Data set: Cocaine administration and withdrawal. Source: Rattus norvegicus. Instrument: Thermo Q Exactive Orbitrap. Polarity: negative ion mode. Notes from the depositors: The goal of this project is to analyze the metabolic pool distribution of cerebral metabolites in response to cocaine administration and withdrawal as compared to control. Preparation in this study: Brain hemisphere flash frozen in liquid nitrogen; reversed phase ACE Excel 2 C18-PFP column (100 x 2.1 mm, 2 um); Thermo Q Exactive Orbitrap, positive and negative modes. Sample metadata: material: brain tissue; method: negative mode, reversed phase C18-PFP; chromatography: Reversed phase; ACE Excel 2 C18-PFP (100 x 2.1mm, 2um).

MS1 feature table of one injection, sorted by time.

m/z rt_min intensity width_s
205.0 0.55 2.8e4 2
422.1 0.55 9.2e3 2
237.0 0.55 7.5e3 2
404.1 0.55 6.6e3 3
185.0 0.56 7.9e3 4
276.1 0.56 7.3e3 2
191.0 0.56 5.8e3 2
303.1 0.57 1.3e4 2
169.0 0.57 6.0e3 5
236.1 0.58 9.6e3 3
319.0 0.59 2.6e4 3
89.1 0.59 2.1e4 3
487.2 0.59 6.0e3 2
440.7 0.59 5.3e4 2
562.5 0.59 4.1e4 2
85.1 0.59 3.5e4 3
538.6 0.59 2.1e4 2
199.1 0.59 1.8e4 2
560.0 0.59 1.8e4 2
231.0 0.59 1.6e4 3
421.1 0.59 1.0e4 4
650.4 0.59 8.1e3 2
690.7 0.59 6.5e3 4
790.8 0.59 5.9e3 3
161.1 0.60 4.2e4 2
586.3 0.60 2.8e4 1
229.1 0.60 2.3e4 2
464.1 0.60 1.8e4 3
294.9 0.60 1.8e4 2
424.8 0.60 1.7e4 2
368.8 0.60 1.3e4 2
460.9 0.60 1.1e4 4
514.9 0.60 1.1e4 2
660.6 0.60 9.3e3 2
531.6 0.61 4.9e4 2
188.1 0.61 4.3e4 2
593.5 0.61 2.9e4 3
582.7 0.61 2.5e4 1
626.4 0.61 1.5e4 3
433.8 0.61 1.4e4 1
